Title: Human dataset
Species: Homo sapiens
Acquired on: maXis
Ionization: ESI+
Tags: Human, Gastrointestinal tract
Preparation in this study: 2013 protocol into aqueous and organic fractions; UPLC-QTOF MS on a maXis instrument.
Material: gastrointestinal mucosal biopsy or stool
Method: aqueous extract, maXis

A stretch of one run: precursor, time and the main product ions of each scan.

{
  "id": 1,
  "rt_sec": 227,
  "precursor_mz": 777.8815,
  "data": [[622.0342, 128], [502.1808, 124], [446.2287, 129], [387.1501, 493], [317.1180, 156], [316.1145, 1000], [288.1179, 241], [262.1022, 161], [245.0742, 491], [244.0921, 188], [227.0655, 652], [199.0674, 160], [189.0863, 141], [188.0773, 132], [187.1085, 125], [187.0707, 199], [171.1132, 169], [159.0736, 171], [155.0793, 141], [143.1178, 169], [133.0599, 368], [129.1019, 278]]
}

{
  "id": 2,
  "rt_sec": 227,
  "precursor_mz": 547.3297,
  "data": [[323.1671, 210], [244.1260, 326], [240.1329, 254], [226.1158, 227], [221.1368, 220], [215.1412, 215], [213.0868, 349], [207.1087, 356], [203.1014, 231], [197.1271, 246], [187.1416, 203], [185.1292, 250], [185.0979, 206], [177.1113, 535], [159.0752, 218], [157.1329, 213], [155.0818, 236], [147.1123, 210], [136.0768, 233], [133.0858, 1000], [129.1021, 823], [120.0806, 406]]
}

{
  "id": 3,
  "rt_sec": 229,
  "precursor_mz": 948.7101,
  "data": [[502.1765, 59], [486.2146, 111], [388.1521, 207], [387.1486, 625], [369.1367, 82], [318.1152, 63], [317.1172, 162], [316.1122, 1000], [302.1516, 78], [301.1470, 188], [288.1157, 219], [258.1069, 60], [245.0769, 307], [228.0676, 59], [227.0643, 279], [189.0845, 62], [187.0695, 74], [171.0739, 58], [159.0755, 69], [143.1165, 69], [133.0612, 64], [129.1022, 93]]
}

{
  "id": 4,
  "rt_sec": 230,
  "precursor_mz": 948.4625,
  "data": [[700.3352, 73], [486.2176, 118], [472.2298, 58], [388.1509, 107], [387.1493, 737], [369.1395, 81], [318.1129, 70], [317.1136, 156], [316.1127, 1000], [301.1490, 221], [289.1224, 63], [288.1179, 237], [258.1095, 72], [245.0768, 265], [228.0686, 67], [227.0647, 416], [217.0795, 89], [189.0854, 66], [159.0744, 73], [143.1170, 59], [133.0602, 112], [129.1008, 106]]
}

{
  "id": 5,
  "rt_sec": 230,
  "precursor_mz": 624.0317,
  "data": [[624.0311, 20], [622.0291, 1000], [558.0142, 35], [540.0041, 124], [477.9885, 47], [475.9927, 26], [455.9854, 29], [393.9677, 26]]
}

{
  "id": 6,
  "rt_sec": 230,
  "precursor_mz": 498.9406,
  "data": [[451.2642, 257], [434.2589, 287], [400.1922, 280], [341.2184, 397], [251.1486, 354], [237.1311, 910], [220.1058, 335], [211.1393, 280], [209.1404, 273], [201.1195, 247], [183.1087, 475], [167.0827, 252], [166.0605, 451], [156.0786, 245], [155.0797, 309], [152.0565, 482], [147.1147, 394], [143.1154, 268], [136.0728, 271], [129.1009, 758], [112.0879, 325], [110.0714, 1000]]
}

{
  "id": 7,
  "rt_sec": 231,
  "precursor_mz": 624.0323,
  "data": [[624.0314, 21], [622.0289, 1000], [558.0162, 39], [540.0048, 115], [477.9872, 49], [475.9914, 31], [455.9872, 25], [393.9690, 34]]
}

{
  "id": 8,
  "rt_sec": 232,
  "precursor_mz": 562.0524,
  "data": [[492.7917, 433], [492.2918, 738], [443.7617, 301], [413.2029, 269], [330.1671, 273], [298.1349, 356], [258.1439, 271], [248.1594, 558], [242.1157, 403], [226.1527, 281], [217.0798, 256], [201.1231, 286], [197.1284, 365], [195.1117, 249], [189.0817, 264], [187.1442, 241], [171.1126, 420], [169.1332, 580], [155.0833, 292], [147.1096, 354], [129.1016, 1000], [127.0853, 343]]
}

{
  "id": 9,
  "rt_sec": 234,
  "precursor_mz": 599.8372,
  "data": [[599.8459, 478], [567.2960, 995], [526.2849, 420], [492.7911, 434], [492.2943, 699], [330.1642, 536], [248.1611, 726], [235.1138, 405], [229.1532, 381], [217.0818, 376], [211.1414, 468], [198.0873, 355], [197.1282, 568], [171.1146, 556], [169.1311, 855], [155.0813, 1000], [147.1122, 376], [143.1151, 386], [130.0476, 396], [129.1021, 391], [127.0858, 568], [120.0803, 563]]
}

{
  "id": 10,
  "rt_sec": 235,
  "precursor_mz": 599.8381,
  "data": [[567.2906, 477], [526.2856, 523], [492.7894, 557], [492.2918, 1000], [474.3190, 449], [441.2660, 642], [433.2570, 397], [413.1978, 661], [243.1311, 495], [240.0948, 431], [207.1071, 397], [169.1329, 853], [167.0784, 383], [155.0813, 777], [147.1123, 388], [143.1175, 542], [136.0750, 647], [129.1027, 958], [127.0878, 615], [120.0795, 858], [110.0710, 837], [102.0555, 463]]
}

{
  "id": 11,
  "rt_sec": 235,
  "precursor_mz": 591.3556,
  "data": [[409.7085, 182], [409.1655, 159], [336.1586, 231], [244.1298, 176], [235.1424, 176], [235.1117, 167], [226.1146, 186], [221.1361, 299], [217.0827, 191], [215.1417, 180], [207.1044, 186], [187.1516, 161], [178.1168, 252], [177.1120, 481], [136.0715, 235], [134.0884, 314], [133.0856, 1000], [129.1022, 566], [120.0793, 288], [110.0706, 174], [104.0521, 205], [102.0548, 188]]
}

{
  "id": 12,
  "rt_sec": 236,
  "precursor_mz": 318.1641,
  "data": [[303.1800, 606], [294.1388, 644], [292.1275, 711], [281.1035, 683], [269.8864, 596], [254.9184, 664], [249.8667, 885], [240.1093, 779], [233.0641, 885], [221.0345, 702], [207.0797, 606], [204.0105, 635], [180.1027, 615], [174.1532, 625], [174.0745, 817], [170.0539, 1000], [167.0131, 683], [159.0909, 625], [146.0509, 644], [132.0766, 971], [129.0567, 904], [129.0206, 721]]
}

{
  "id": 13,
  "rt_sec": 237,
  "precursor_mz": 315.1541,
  "data": [[315.1561, 1000], [294.1388, 262], [293.1440, 602], [277.0917, 359], [262.1189, 252], [251.0834, 402], [233.0704, 435], [227.1013, 435], [218.0920, 448], [212.0839, 362], [207.0526, 582], [205.0891, 252], [189.0412, 538], [183.0786, 259], [177.0597, 246], [174.0674, 585], [163.0239, 399], [161.0653, 375], [159.0915, 345], [158.1291, 259], [145.0168, 372], [89.0636, 309]]
}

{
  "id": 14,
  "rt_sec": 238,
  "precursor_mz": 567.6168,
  "data": [[378.1645, 120], [311.1201, 146], [279.0990, 123], [263.1422, 97], [252.1030, 160], [251.1017, 536], [249.1586, 126], [244.1315, 144], [243.1288, 110], [226.1189, 170], [215.1382, 507], [215.1027, 203], [197.1285, 548], [188.0703, 101], [187.1056, 162], [169.0945, 175], [154.0488, 96], [148.0571, 129], [136.0750, 1000], [129.1029, 536], [129.0649, 180], [120.0797, 121]]
}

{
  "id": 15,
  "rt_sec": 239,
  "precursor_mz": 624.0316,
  "data": [[624.0322, 22], [622.0287, 1000], [558.0141, 36], [540.0046, 113], [477.9873, 42], [475.9903, 23], [455.9854, 22], [413.9753, 22], [393.9683, 29]]
}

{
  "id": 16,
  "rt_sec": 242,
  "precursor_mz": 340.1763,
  "data": [[338.3070, 750], [296.7901, 788], [284.1242, 688], [279.0907, 900], [278.9346, 750], [251.1461, 688], [249.0494, 913], [244.0214, 675], [215.1430, 1000], [212.1388, 688], [211.0603, 812], [210.9736, 888], [193.0464, 675], [185.0736, 950], [169.0909, 763], [169.0496, 800], [152.0765, 675], [145.0173, 750], [144.8689, 888], [121.0837, 800], [111.0384, 962], [95.9390, 800]]
}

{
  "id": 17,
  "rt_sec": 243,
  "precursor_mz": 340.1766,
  "data": [[337.6695, 1000], [331.2245, 620], [322.1259, 566], [317.2108, 628], [310.1872, 549], [278.0966, 584], [277.0920, 566], [271.1320, 558], [263.0787, 540], [253.0651, 575], [251.0820, 708], [207.0566, 566], [196.8627, 584], [174.0692, 699], [169.0005, 646], [162.9698, 602], [155.0620, 575], [145.0196, 637], [134.9878, 611], [130.0673, 672], [129.1019, 646], [111.0426, 549]]
}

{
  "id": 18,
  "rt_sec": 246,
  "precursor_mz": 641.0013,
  "data": [[602.0218, 680], [542.0047, 210], [456.7495, 208], [412.1825, 280], [357.2141, 247], [302.1357, 238], [273.0633, 225], [267.1106, 271], [256.1290, 232], [240.1374, 227], [214.1226, 210], [213.0847, 331], [198.1261, 236], [183.1477, 254], [173.1301, 247], [159.0893, 415], [155.0794, 320], [141.1002, 210], [136.0747, 519], [129.1001, 1000], [120.0792, 320], [110.0681, 252]]
}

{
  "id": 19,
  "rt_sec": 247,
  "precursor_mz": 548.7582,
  "data": [[538.2227, 409], [520.2094, 209], [423.1942, 239], [351.2056, 204], [283.1788, 195], [249.1562, 206], [238.1180, 282], [237.1316, 214], [212.1021, 465], [209.1394, 268], [209.1011, 1000], [200.1393, 211], [192.0766, 342], [186.0815, 249], [181.1066, 364], [166.0595, 355], [159.0888, 193], [146.1159, 326], [133.0869, 186], [129.1019, 324], [120.0786, 270], [110.0708, 268]]
}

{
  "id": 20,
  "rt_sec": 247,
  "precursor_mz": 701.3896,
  "data": [[701.3904, 1000], [681.4084, 21], [610.3268, 23], [431.1749, 23], [398.2107, 21], [355.1680, 21], [245.0930, 24], [227.1022, 21], [217.0805, 21], [213.0872, 32], [202.1221, 21], [187.1127, 26], [185.0963, 22], [169.1313, 26], [169.0927, 24], [169.0626, 25], [156.0811, 22], [147.1123, 21], [133.0847, 29], [129.1031, 49], [120.0828, 24], [110.0719, 24]]
}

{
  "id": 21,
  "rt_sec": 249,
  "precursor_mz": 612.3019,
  "data": [[589.3309, 75], [382.1843, 96], [285.1335, 80], [265.1169, 322], [257.1377, 80], [246.1812, 71], [238.1253, 145], [237.1223, 1000], [236.1188, 60], [235.1176, 344], [225.0964, 69], [207.1224, 90], [200.1009, 60], [192.1010, 84], [166.0597, 127], [147.1120, 81], [136.0752, 243], [130.0864, 78], [129.1010, 94], [120.0799, 177], [110.0706, 344], [101.0698, 63]]
}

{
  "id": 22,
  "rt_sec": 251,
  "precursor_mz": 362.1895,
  "data": [[362.1924, 570], [339.2126, 513], [324.1162, 494], [310.2783, 545], [252.0291, 474], [218.1566, 449], [200.1028, 429], [193.1183, 494], [193.0631, 532], [190.8846, 494], [183.0774, 654], [178.1208, 442], [164.0348, 442], [155.0466, 628], [152.0643, 481], [145.0174, 647], [141.0498, 442], [133.0883, 782], [129.1036, 513], [127.0130, 558], [105.0309, 442], [98.9860, 1000]]
}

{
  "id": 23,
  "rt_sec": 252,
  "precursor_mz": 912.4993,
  "data": [[912.4993, 1000], [794.4445, 422], [793.4453, 648], [775.4308, 187], [681.3592, 278], [680.3549, 507], [662.3462, 147], [652.3691, 149], [623.3353, 126], [567.2752, 313], [510.2486, 223], [438.2351, 191], [351.1978, 162], [324.2059, 108], [323.2057, 312], [294.1802, 322], [253.1387, 132], [252.1332, 190], [156.0867, 108], [155.0803, 370], [129.1017, 150], [127.0853, 129]]
}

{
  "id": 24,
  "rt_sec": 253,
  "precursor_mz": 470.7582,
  "data": [[447.2670, 90], [446.2578, 298], [349.2054, 71], [331.1959, 87], [282.1427, 221], [261.1596, 95], [249.1611, 87], [248.1576, 343], [233.1631, 279], [230.1492, 98], [207.1121, 188], [201.1233, 89], [199.1067, 125], [181.0954, 97], [171.1146, 74], [147.1105, 90], [130.0860, 115], [129.1010, 204], [121.0829, 77], [120.0800, 1000], [110.0699, 113], [103.0523, 105]]
}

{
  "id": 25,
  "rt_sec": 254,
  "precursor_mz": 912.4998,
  "data": [[912.5025, 1000], [794.4461, 282], [793.4405, 526], [775.4349, 232], [681.3688, 478], [680.3577, 657], [662.3477, 333], [652.3646, 232], [567.2800, 278], [550.2676, 280], [549.2609, 271], [351.1973, 267], [323.2090, 390], [294.1805, 229], [272.1543, 215], [252.1626, 227], [252.1348, 362], [217.0818, 215], [173.1265, 217], [155.0805, 316], [129.1015, 253], [127.0871, 250]]
}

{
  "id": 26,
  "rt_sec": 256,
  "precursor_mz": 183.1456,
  "data": [[183.1431, 92], [170.9020, 109], [156.1320, 167], [154.1107, 95], [142.8903, 86], [141.9547, 113], [140.0814, 123], [139.9967, 102], [139.0857, 107], [134.9327, 86], [128.1059, 109], [127.0942, 113], [122.9593, 92], [118.9610, 86], [116.0007, 100], [113.9618, 132], [102.0942, 95], [98.9835, 1000], [98.0834, 95], [97.9909, 111], [97.9665, 275], [97.0800, 146]]
}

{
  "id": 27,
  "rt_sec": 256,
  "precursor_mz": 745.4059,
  "data": [[745.4066, 1000], [742.4476, 6], [725.4299, 6], [444.2369, 7], [413.7355, 6], [399.1864, 6], [383.1614, 6], [381.1902, 6], [205.0934, 7], [201.1180, 8], [183.1465, 14], [180.1053, 8], [178.1131, 8], [177.1052, 6], [171.0622, 8], [167.0784, 6], [155.1126, 7], [136.0717, 8], [134.0867, 7], [133.0830, 11], [129.0995, 14], [110.0691, 9]]
}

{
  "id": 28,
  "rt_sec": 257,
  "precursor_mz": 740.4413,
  "data": [[740.4374, 231], [724.4193, 109], [723.4165, 157], [581.8442, 140], [560.0681, 161], [280.1136, 145], [265.1573, 132], [240.1292, 129], [239.1372, 182], [221.1313, 179], [217.0716, 113], [201.1206, 123], [183.1413, 168], [178.1089, 111], [177.1065, 730], [175.0891, 168], [167.0759, 98], [134.0851, 167], [133.0816, 1000], [129.0988, 108], [127.0790, 109], [110.0657, 118]]
}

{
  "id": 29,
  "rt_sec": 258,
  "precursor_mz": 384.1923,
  "data": [[367.2130, 34], [230.0981, 23], [205.1246, 1000], [184.1463, 59], [183.1432, 434], [178.1144, 212], [157.1366, 22], [156.1333, 282]]
}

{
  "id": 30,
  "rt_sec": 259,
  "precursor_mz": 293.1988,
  "data": [[257.1265, 187], [248.1211, 527], [231.1136, 206], [230.1100, 1000], [213.0996, 75], [212.0991, 834], [207.0929, 153], [202.1317, 125], [198.0803, 61], [195.0927, 64], [194.0877, 542], [193.1257, 73], [189.0815, 148], [187.0634, 72], [176.0672, 87], [175.0680, 130], [171.0706, 114], [157.0585, 92], [153.0575, 70], [139.0448, 61], [138.1304, 69], [115.9623, 69]]
}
